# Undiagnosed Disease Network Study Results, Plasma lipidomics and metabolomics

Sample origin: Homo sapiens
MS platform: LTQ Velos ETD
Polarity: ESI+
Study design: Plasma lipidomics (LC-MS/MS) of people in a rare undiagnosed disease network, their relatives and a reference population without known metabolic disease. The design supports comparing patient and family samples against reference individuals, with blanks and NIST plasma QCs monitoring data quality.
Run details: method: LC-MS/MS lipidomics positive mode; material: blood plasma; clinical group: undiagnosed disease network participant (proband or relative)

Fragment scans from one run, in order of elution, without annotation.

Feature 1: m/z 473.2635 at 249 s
strong (>30%): 256.9673 357.1459 420.0982 437.3381 455.3486
medium (5-30%): 113.8496 280.9050 322.9417 341.2442

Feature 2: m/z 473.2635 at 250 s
strong (>30%): 413.2058 415.0346 437.3200 455.3928
medium (5-30%): 357.1737 377.3069 385.4672 454.5503 456.3621 464.9897

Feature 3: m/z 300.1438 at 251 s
strong (>30%): 283.2714
medium (5-30%): 155.1663 157.0864 168.0170 226.2122 240.0917 254.1966 256.0449 258.9820 281.2038

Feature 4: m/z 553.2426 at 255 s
strong (>30%): 495.1728
medium (5-30%): 535.3845 553.2464
weak (<5%): 492.9570 516.7678 517.6847 534.5656

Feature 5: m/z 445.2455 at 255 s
strong (>30%): 300.1434 341.0183 385.3074 409.3096 427.3190 445.2440
medium (5-30%): 145.1040 329.2475 385.1806 399.3258

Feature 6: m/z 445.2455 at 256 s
strong (>30%): 385.1988 427.3383 429.0816
medium (5-30%): 315.1172 362.9843 386.9588 399.3853 409.2361 417.2869 436.7214

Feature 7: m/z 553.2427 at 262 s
strong (>30%): 495.1898
medium (5-30%): 155.1056 158.8778 164.9200 313.2080 433.2288 439.1293 553.2469
weak (<5%): 181.0201 184.9509

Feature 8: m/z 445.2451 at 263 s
strong (>30%): 409.3112 427.3191 445.2434
medium (5-30%): 220.9733 300.1451 303.0830 341.0150 385.1779 385.3149 399.3265

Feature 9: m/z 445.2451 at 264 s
strong (>30%): 409.1494 427.3370 428.9977
medium (5-30%): 333.1757 385.2125 386.9978 399.4245 401.0765 403.2380 436.7014

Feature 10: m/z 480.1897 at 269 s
strong (>30%): 463.2267
medium (5-30%): 461.3833 462.3574 472.1292
weak (<5%): 420.0702 420.9370 422.1772

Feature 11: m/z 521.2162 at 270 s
strong (>30%): 502.5204 503.4674
medium (5-30%): 264.2858 280.3090 461.0282 485.1307 504.3000
weak (<5%): 477.0992

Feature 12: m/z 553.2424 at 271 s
strong (>30%): 439.1271 495.1906
medium (5-30%): 107.0460 147.9576 149.0646 160.0443 160.8005 222.9371 369.1823 399.8133
